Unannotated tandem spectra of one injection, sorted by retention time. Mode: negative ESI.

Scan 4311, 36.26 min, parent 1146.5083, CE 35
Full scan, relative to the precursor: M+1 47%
BEGIN PEAKS
1048.520 = 1000
718.398 = 222
1018.513 = 202
1000.322 = 72
1030.522 = 63
1004.525 = 41
476.433 = 40
520.384 = 38
1128.403 = 36
1031.573 = 36
674.333 = 32
656.482 = 25
735.457 = 21
700.393 = 21
END PEAKS

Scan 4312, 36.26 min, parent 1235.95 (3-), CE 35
BEGIN PEAKS
1206.292 = 1000
1220.872 = 792
1214.845 = 490
1200.377 = 363
1191.661 = 228
1215.475 = 198
1185.721 = 112
1208.946 = 53
1176.861 = 41
1177.893 = 34
1163.155 = 29
1194.459 = 26
END PEAKS

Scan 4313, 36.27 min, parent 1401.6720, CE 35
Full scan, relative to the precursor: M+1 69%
BEGIN PEAKS
1357.647 = 1000
1358.659 = 353
1313.649 = 222
1386.985 = 212
1272.652 = 104
1228.579 = 103
1383.733 = 97
1339.626 = 84
1314.702 = 82
1372.021 = 81
1210.621 = 49
1378.379 = 47
1340.708 = 38
1269.627 = 34
1229.722 = 33
1384.664 = 30
1273.720 = 30
1254.590 = 29
799.491 = 29
1184.658 = 25
1211.658 = 22
1377.642 = 22
END PEAKS

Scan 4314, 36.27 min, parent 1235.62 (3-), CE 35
BEGIN PEAKS
1206.177 = 1000
1220.829 = 788
1214.840 = 599
1200.236 = 311
1191.440 = 166
1185.520 = 153
1208.849 = 54
1194.076 = 39
END PEAKS

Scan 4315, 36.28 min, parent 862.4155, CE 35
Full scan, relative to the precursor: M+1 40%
BEGIN PEAKS
747.427 = 1000
844.410 = 351
818.404 = 241
703.436 = 233
832.416 = 104
628.416 = 88
717.582 = 71
729.418 = 70
800.443 = 59
598.495 = 51
814.492 = 45
673.387 = 39
685.381 = 29
826.529 = 27
672.347 = 23
774.518 = 22
END PEAKS

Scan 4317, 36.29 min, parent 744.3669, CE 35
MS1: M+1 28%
BEGIN PEAKS
714.436 = 1000
726.445 = 445
437.292 = 59
419.381 = 50
574.357 = 32
END PEAKS

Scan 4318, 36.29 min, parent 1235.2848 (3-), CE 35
BEGIN PEAKS
1206.336 = 1000
1220.905 = 754
1215.018 = 702
1200.330 = 328
1191.635 = 193
1185.631 = 117
1209.098 = 47
1205.719 = 40
1176.811 = 38
1956.770 = 34
1170.867 = 32
1163.059 = 30
1194.438 = 26
1179.712 = 25
1177.984 = 22
END PEAKS

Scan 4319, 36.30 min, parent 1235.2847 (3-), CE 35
BEGIN PEAKS
1206.105 = 1000
1220.746 = 848
1214.748 = 606
1200.051 = 362
1191.456 = 210
1185.518 = 94
1215.421 = 56
1194.198 = 53
1176.772 = 39
1208.881 = 32
1171.710 = 26
1163.162 = 24
END PEAKS

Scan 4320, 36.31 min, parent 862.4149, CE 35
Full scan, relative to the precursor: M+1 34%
BEGIN PEAKS
747.410 = 1000
844.386 = 310
818.507 = 221
703.512 = 217
832.456 = 99
717.530 = 82
628.452 = 81
729.437 = 57
800.387 = 53
814.478 = 43
673.451 = 31
659.536 = 27
685.444 = 27
598.539 = 23
END PEAKS

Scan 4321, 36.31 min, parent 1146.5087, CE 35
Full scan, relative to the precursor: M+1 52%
BEGIN PEAKS
1048.539 = 1000
1049.526 = 436
1018.547 = 217
718.377 = 213
1019.528 = 98
1031.471 = 65
719.442 = 63
1030.552 = 56
520.317 = 52
476.297 = 49
1004.523 = 37
674.422 = 31
1128.458 = 31
656.340 = 29
700.349 = 27
1005.663 = 22
1001.472 = 21
1129.541 = 21
END PEAKS

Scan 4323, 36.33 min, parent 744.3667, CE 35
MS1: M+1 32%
BEGIN PEAKS
714.471 = 1000
726.443 = 473
437.421 = 70
419.360 = 63
574.466 = 32
324.344 = 25
END PEAKS

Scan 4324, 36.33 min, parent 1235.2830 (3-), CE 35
BEGIN PEAKS
1206.271 = 1000
1220.872 = 778
1215.029 = 562
1200.386 = 260
1191.628 = 219
1185.628 = 113
1209.108 = 37
1163.311 = 34
1176.815 = 28
1171.017 = 27
1194.578 = 24
1177.769 = 23
1214.297 = 22
END PEAKS

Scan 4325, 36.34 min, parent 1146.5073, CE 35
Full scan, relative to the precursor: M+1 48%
BEGIN PEAKS
1048.521 = 1000
1049.524 = 530
718.372 = 237
1018.534 = 219
1019.549 = 106
1031.576 = 93
719.431 = 83
1030.464 = 66
520.250 = 54
476.293 = 52
1128.418 = 38
1004.517 = 33
700.362 = 32
674.313 = 30
1000.686 = 23
656.388 = 22
END PEAKS

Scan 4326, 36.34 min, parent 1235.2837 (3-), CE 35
BEGIN PEAKS
1206.085 = 1000
1220.766 = 775
1214.867 = 676
1200.125 = 371
1191.422 = 197
1185.455 = 124
1208.852 = 61
1177.778 = 37
1179.411 = 28
1176.893 = 28
1214.249 = 26
1194.726 = 23
1194.088 = 22
1163.054 = 21
1171.816 = 20
END PEAKS

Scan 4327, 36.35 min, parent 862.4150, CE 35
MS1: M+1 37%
BEGIN PEAKS
747.450 = 1000
844.413 = 316
703.387 = 247
818.474 = 231
832.399 = 89
628.405 = 76
717.472 = 71
800.447 = 65
729.490 = 44
814.435 = 37
685.461 = 29
673.479 = 25
659.588 = 25
598.538 = 25
END PEAKS

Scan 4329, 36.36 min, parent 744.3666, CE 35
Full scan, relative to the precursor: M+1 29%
BEGIN PEAKS
714.463 = 1000
726.399 = 426
437.305 = 73
419.376 = 53
574.479 = 34
END PEAKS

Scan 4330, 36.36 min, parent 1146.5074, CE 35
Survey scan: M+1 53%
BEGIN PEAKS
1048.534 = 1000
1049.582 = 538
718.424 = 244
1018.556 = 215
1019.606 = 94
1031.526 = 74
719.400 = 64
520.280 = 52
476.344 = 50
1030.544 = 47
674.403 = 36
1004.555 = 34
1128.523 = 34
700.319 = 32
656.370 = 28
1000.458 = 23
1001.338 = 22
END PEAKS

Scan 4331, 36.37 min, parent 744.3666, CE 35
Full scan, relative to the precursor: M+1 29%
BEGIN PEAKS
714.500 = 1000
715.453 = 566
726.416 = 482
727.435 = 263
437.302 = 83
419.331 = 64
574.379 = 46
324.240 = 26
438.400 = 24
420.409 = 22
END PEAKS

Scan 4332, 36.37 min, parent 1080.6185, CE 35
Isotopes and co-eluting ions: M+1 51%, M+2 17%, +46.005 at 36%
BEGIN PEAKS
1050.645 = 1000
END PEAKS

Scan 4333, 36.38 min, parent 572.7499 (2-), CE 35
BEGIN PEAKS
1066.542 = 1000
1048.517 = 467
1067.684 = 336
1049.589 = 123
550.972 = 123
1022.529 = 56
718.374 = 40
523.952 = 32
607.280 = 27
563.891 = 24
1004.538 = 24
END PEAKS

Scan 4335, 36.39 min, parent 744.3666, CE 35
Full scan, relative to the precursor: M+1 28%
BEGIN PEAKS
715.477 = 1000
714.462 = 869
727.414 = 469
726.454 = 396
437.330 = 98
419.299 = 60
438.337 = 50
420.389 = 40
324.348 = 36
575.440 = 31
380.364 = 28
574.311 = 27
END PEAKS

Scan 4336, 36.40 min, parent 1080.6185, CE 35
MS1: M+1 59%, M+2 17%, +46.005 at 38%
BEGIN PEAKS
1050.618 = 1000
1032.614 = 22
END PEAKS

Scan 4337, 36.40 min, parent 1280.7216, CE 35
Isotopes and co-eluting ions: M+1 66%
BEGIN PEAKS
1250.740 = 1000
1220.701 = 139
1232.684 = 121
1262.649 = 104
1202.696 = 88
1045.569 = 82
1172.630 = 37
865.677 = 32
847.646 = 25
1062.553 = 20
END PEAKS

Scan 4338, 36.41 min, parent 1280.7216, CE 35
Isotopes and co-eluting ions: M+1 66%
BEGIN PEAKS
1250.715 = 1000
1251.705 = 651
1262.692 = 129
1220.762 = 114
1232.695 = 111
1202.717 = 98
1233.631 = 78
1263.736 = 71
1045.652 = 69
1221.787 = 68
1046.745 = 54
1203.700 = 50
1172.728 = 32
847.609 = 30
865.621 = 30
1062.676 = 25
1080.629 = 24
1173.767 = 23
1184.613 = 22
993.639 = 21
976.745 = 21
END PEAKS

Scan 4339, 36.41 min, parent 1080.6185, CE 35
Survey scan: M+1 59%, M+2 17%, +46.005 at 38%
BEGIN PEAKS
1050.685 = 1000
1051.607 = 436
END PEAKS

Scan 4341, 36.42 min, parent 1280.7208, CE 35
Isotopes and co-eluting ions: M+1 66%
BEGIN PEAKS
1250.694 = 1000
1220.794 = 118
1262.655 = 112
1232.653 = 112
1045.562 = 89
1202.689 = 87
1172.690 = 41
865.688 = 26
1015.656 = 26
847.664 = 22
END PEAKS

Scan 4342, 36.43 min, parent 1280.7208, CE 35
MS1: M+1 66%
BEGIN PEAKS
1250.739 = 1000
1251.718 = 587
1262.695 = 125
1220.757 = 122
1232.665 = 116
1263.675 = 87
1045.654 = 80
1202.670 = 77
1233.685 = 77
1221.790 = 67
1203.684 = 54
1046.671 = 46
1172.672 = 35
865.582 = 35
1080.651 = 23
1173.768 = 21
END PEAKS

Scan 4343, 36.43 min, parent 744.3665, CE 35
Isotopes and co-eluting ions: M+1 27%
BEGIN PEAKS
715.457 = 1000
714.481 = 893
727.398 = 464
726.445 = 408
437.288 = 72
419.315 = 65
574.305 = 38
438.355 = 35
420.413 = 33
324.312 = 31
575.471 = 21
407.439 = 20
END PEAKS

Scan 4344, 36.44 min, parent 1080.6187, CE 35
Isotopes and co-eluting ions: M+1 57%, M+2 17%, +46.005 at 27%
BEGIN PEAKS
1050.636 = 1000
END PEAKS

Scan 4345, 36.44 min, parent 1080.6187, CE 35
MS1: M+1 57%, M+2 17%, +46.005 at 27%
BEGIN PEAKS
1050.655 = 1000
1051.636 = 441
1032.681 = 20
END PEAKS

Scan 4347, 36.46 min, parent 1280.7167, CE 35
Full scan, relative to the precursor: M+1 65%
BEGIN PEAKS
1250.669 = 1000
1220.710 = 129
1262.675 = 120
1232.677 = 105
1045.588 = 98
1202.689 = 81
1172.698 = 39
865.601 = 32
847.569 = 27
1184.704 = 24
END PEAKS

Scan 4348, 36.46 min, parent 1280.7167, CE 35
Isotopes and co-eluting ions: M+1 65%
BEGIN PEAKS
1250.727 = 1000
1251.695 = 537
1262.677 = 128
1220.739 = 119
1232.715 = 112
1045.585 = 98
1202.710 = 84
1233.700 = 76
1221.804 = 72
1263.716 = 70
1203.656 = 56
1046.745 = 45
865.652 = 38
1172.737 = 34
847.651 = 30
993.681 = 25
1062.676 = 21
1173.737 = 21
END PEAKS

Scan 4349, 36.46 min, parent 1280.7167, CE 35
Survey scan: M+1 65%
BEGIN PEAKS
1251.714 = 1000
1252.708 = 363
1263.692 = 141
1233.648 = 125
1221.824 = 106
1046.614 = 84
1203.736 = 75
1234.734 = 53
1222.793 = 45
1264.683 = 40
866.594 = 30
1204.724 = 30
1173.745 = 28
1047.595 = 27
END PEAKS

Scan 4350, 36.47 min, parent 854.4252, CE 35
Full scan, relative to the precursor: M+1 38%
BEGIN PEAKS
810.433 = 1000
836.420 = 570
670.396 = 524
792.468 = 296
626.383 = 181
837.430 = 100
636.367 = 87
693.486 = 76
793.530 = 65
719.486 = 61
539.446 = 58
824.400 = 51
780.490 = 35
555.491 = 26
511.338 = 22
END PEAKS

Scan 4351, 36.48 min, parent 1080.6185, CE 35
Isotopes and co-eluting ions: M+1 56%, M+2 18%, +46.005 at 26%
BEGIN PEAKS
1050.624 = 1000
1051.646 = 447
1032.616 = 20
END PEAKS

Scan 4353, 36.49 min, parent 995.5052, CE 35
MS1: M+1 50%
BEGIN PEAKS
977.508 = 1000
947.545 = 340
965.632 = 278
978.574 = 273
880.623 = 229
959.484 = 124
850.677 = 87
863.516 = 76
960.559 = 70
929.454 = 67
819.537 = 47
948.570 = 39
862.497 = 37
621.462 = 35
636.380 = 28
654.540 = 21
832.436 = 21
765.425 = 20
END PEAKS

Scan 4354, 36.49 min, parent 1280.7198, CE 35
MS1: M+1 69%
BEGIN PEAKS
1251.695 = 1000
1252.784 = 309
1263.669 = 132
1221.688 = 106
1233.704 = 96
1203.741 = 92
1046.675 = 69
1234.700 = 50
1264.669 = 44
1222.726 = 43
1173.809 = 28
866.720 = 26
1204.751 = 22
1045.760 = 21
END PEAKS

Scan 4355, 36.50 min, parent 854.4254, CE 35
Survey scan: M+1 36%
BEGIN PEAKS
810.466 = 1000
836.438 = 558
670.407 = 495
792.463 = 335
626.522 = 204
837.463 = 99
636.405 = 75
693.493 = 66
719.400 = 53
824.482 = 47
793.560 = 42
539.551 = 37
652.444 = 35
555.383 = 33
675.592 = 29
780.523 = 28
511.414 = 21
END PEAKS

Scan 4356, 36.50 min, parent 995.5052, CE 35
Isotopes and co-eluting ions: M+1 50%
BEGIN PEAKS
977.571 = 1000
978.531 = 777
965.580 = 245
947.494 = 234
880.522 = 216
948.513 = 172
959.485 = 130
979.498 = 124
960.489 = 122
966.555 = 109
881.627 = 93
863.432 = 83
850.498 = 76
929.543 = 41
621.501 = 36
819.551 = 34
961.566 = 34
862.517 = 31
930.528 = 30
654.405 = 30
638.448 = 26
864.648 = 21
END PEAKS

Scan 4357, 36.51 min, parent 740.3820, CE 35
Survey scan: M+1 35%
BEGIN PEAKS
544.363 = 1000
611.436 = 686
722.435 = 582
593.435 = 237
415.329 = 179
526.410 = 122
469.386 = 113
340.250 = 108
397.308 = 101
691.370 = 86
398.420 = 62
669.360 = 57
718.541 = 35
549.508 = 34
END PEAKS

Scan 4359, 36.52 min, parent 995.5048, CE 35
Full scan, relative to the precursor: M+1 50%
BEGIN PEAKS
977.546 = 1000
947.524 = 285
978.518 = 283
965.514 = 241
880.524 = 195
959.544 = 138
863.472 = 76
960.565 = 72
850.539 = 70
929.499 = 69
948.414 = 41
862.444 = 41
819.464 = 40
621.466 = 37
636.504 = 30
654.495 = 23
638.461 = 21
END PEAKS

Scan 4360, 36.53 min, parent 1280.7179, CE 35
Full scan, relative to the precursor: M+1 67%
BEGIN PEAKS
1251.720 = 1000
1252.810 = 304
1263.691 = 132
1221.745 = 101
1233.673 = 98
1203.632 = 89
1046.633 = 74
1264.758 = 41
1234.724 = 40
1222.851 = 33
1173.704 = 29
1204.754 = 26
866.746 = 23
1047.736 = 21
END PEAKS

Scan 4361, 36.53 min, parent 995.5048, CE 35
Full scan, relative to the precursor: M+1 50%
BEGIN PEAKS
977.557 = 1000
978.483 = 758
947.548 = 240
965.573 = 239
880.520 = 197
948.524 = 178
979.491 = 153
960.515 = 119
959.529 = 110
966.628 = 105
881.543 = 93
863.511 = 82
850.527 = 56
930.602 = 42
929.497 = 42
851.607 = 37
961.454 = 35
862.593 = 32
864.492 = 30
819.536 = 30
621.505 = 24
654.535 = 20
END PEAKS

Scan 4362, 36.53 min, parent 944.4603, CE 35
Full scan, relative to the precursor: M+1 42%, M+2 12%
BEGIN PEAKS
900.439 = 1000
856.527 = 131
771.534 = 21
END PEAKS

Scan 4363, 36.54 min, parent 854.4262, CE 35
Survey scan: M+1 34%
BEGIN PEAKS
810.417 = 1000
836.438 = 610
670.438 = 578
792.445 = 315
626.465 = 199
636.434 = 100
837.445 = 88
693.358 = 74
793.455 = 65
719.468 = 59
824.553 = 53
539.484 = 51
652.414 = 34
675.442 = 30
555.467 = 28
608.520 = 23
780.499 = 20
END PEAKS

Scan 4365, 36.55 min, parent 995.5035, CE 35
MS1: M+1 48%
BEGIN PEAKS
977.543 = 1000
947.556 = 327
978.510 = 320
965.533 = 255
880.497 = 202
959.499 = 139
850.625 = 89
960.605 = 69
929.501 = 59
863.511 = 58
948.479 = 38
819.571 = 33
862.546 = 33
765.465 = 23
621.521 = 21
END PEAKS

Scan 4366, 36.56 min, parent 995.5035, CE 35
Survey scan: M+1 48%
BEGIN PEAKS
977.536 = 1000
978.532 = 729
947.557 = 253
965.557 = 219
880.565 = 167
948.516 = 148
979.471 = 127
960.468 = 121
966.525 = 114
959.499 = 111
881.655 = 86
863.510 = 80
850.565 = 58
930.576 = 50
929.474 = 37
864.424 = 32
862.441 = 32
819.497 = 32
621.418 = 29
851.592 = 29
961.578 = 28
654.464 = 24
END PEAKS

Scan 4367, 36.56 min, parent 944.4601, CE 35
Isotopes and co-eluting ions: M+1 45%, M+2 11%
BEGIN PEAKS
900.462 = 1000
856.523 = 122
771.540 = 21
END PEAKS

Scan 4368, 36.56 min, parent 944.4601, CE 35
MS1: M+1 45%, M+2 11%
BEGIN PEAKS
900.501 = 1000
901.424 = 285
856.558 = 104
857.637 = 38
771.493 = 22
END PEAKS

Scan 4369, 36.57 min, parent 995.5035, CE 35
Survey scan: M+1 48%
BEGIN PEAKS
978.522 = 1000
979.499 = 657
948.551 = 260
966.518 = 229
881.578 = 167
949.577 = 153
961.496 = 127
960.555 = 121
980.498 = 112
864.483 = 74
967.611 = 73
882.537 = 66
930.531 = 45
851.584 = 42
880.764 = 33
863.514 = 32
820.623 = 29
931.606 = 27
962.561 = 24
622.533 = 21
637.418 = 21
865.576 = 20
END PEAKS

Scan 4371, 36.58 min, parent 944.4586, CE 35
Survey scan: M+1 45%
BEGIN PEAKS
900.455 = 1000
856.474 = 129
771.527 = 20
END PEAKS

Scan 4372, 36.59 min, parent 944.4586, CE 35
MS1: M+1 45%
BEGIN PEAKS
900.485 = 1000
901.426 = 232
856.543 = 105
857.599 = 28
771.475 = 23
END PEAKS

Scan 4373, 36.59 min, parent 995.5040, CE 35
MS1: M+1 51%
BEGIN PEAKS
978.528 = 1000
979.470 = 693
948.500 = 285
966.552 = 238
949.569 = 165
881.571 = 163
960.557 = 153
980.510 = 110
961.519 = 106
967.636 = 88
882.539 = 65
851.552 = 58
864.520 = 56
863.802 = 54
930.467 = 35
962.480 = 34
931.527 = 28
820.504 = 28
622.413 = 25
880.610 = 23
865.565 = 21
END PEAKS

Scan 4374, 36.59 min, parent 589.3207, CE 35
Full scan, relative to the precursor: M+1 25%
BEGIN PEAKS
545.374 = 1000
501.407 = 114
END PEAKS

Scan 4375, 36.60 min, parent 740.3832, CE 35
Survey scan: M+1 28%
BEGIN PEAKS
544.345 = 1000
611.405 = 676
722.495 = 608
593.467 = 202
415.380 = 194
469.404 = 131
397.335 = 121
526.411 = 110
340.268 = 99
398.368 = 53
691.370 = 43
718.455 = 35
669.482 = 34
549.496 = 33
END PEAKS

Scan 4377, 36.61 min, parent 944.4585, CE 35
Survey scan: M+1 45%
BEGIN PEAKS
900.476 = 1000
901.438 = 429
856.527 = 107
857.532 = 53
771.443 = 24
END PEAKS

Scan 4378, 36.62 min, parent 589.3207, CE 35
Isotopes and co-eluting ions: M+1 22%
BEGIN PEAKS
545.335 = 1000
501.386 = 109
END PEAKS

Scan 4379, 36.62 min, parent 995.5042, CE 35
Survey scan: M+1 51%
BEGIN PEAKS
978.535 = 1000
979.474 = 651
948.468 = 261
966.529 = 221
881.433 = 179
949.490 = 133
960.501 = 122
961.546 = 114
980.508 = 100
967.633 = 84
864.492 = 67
882.562 = 63
851.634 = 59
930.440 = 38
820.487 = 30
865.523 = 27
863.547 = 27
931.504 = 22
962.670 = 22
655.427 = 21
852.676 = 21
END PEAKS

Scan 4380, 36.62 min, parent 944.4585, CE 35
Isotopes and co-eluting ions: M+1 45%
BEGIN PEAKS
901.400 = 1000
902.539 = 331
857.525 = 100
858.572 = 33
END PEAKS

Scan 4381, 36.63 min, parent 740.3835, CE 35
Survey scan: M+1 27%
BEGIN PEAKS
544.424 = 1000
611.508 = 740
722.398 = 635
593.438 = 244
415.378 = 180
469.324 = 140
526.388 = 112
397.299 = 106
340.381 = 85
669.378 = 41
398.350 = 38
549.409 = 36
691.402 = 26
718.429 = 25
END PEAKS

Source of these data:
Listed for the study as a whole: food metagenome, blank sample
Instrument: LTQ-FT (Thermo Fisher Scientific)
Sample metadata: food: Yogurt; organism: food metagenome
Study: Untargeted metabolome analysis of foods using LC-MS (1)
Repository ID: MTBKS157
